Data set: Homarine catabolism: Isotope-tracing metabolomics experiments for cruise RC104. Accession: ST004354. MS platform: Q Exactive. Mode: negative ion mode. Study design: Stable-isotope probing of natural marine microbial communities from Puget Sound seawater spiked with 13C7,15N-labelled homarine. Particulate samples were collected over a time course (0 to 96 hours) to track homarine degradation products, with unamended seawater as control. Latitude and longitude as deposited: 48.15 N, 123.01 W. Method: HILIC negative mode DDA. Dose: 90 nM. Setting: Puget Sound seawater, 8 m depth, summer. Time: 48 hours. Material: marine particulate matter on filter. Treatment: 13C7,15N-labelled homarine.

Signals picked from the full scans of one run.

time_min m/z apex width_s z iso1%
1.69 277.144 1.1e5 29 - -
1.69 145.051 8.5e4 16 - -
1.69 173.117 5.9e4 19 - -
1.69 187.133 3.6e4 23 - -
1.69 259.134 3.5e4 25 - -
1.69 159.067 3.2e4 15 - -
1.69 199.043 2.9e4 15 - -
1.69 310.210 2.9e4 27 - -
1.69 171.067 2.8e4 11 - -
1.69 361.165 2.7e4 30 - -
1.69 229.180 2.4e4 15 - -
1.69 229.099 2.2e4 14 - -
1.69 155.107 2.0e4 31 - -
1.69 93.008 2.0e4 12 - -
1.69 119.060 1.9e4 11 - -
1.69 149.046 1.6e4 15 - -
1.69 355.249 1.5e4 16 - -
1.69 342.239 1.5e4 19 - -
1.72 265.144 5.9e4 23 - -
1.72 353.233 3.5e4 25 - -
1.72 134.071 3.0e4 24 - -
1.72 407.207 2.8e4 29 - -
1.72 175.062 2.6e4 18 - -
1.72 267.160 1.9e4 33 - -
1.72 195.138 1.8e4 23 - -
1.72 320.143 1.7e4 17 - -
1.72 377.160 1.3e4 12 - -
1.74 207.102 1.1e5 17 - -
1.74 141.000 7.9e4 121 - -
1.74 297.170 6.1e4 19 - -
1.74 285.207 5.7e4 27 1 20
1.74 201.112 5.5e4 19 - -
1.74 279.123 3.3e4 27 - -
1.74 283.155 2.3e4 17 - -
1.74 513.208 1.9e4 17 - -
1.74 169.122 1.7e4 33 - -
1.74 401.173 1.7e4 11 - -
1.74 270.207 1.6e4 12 - -
1.74 61.007 1.5e4 12 - -
1.76 147.084 2.8e4 25 - -
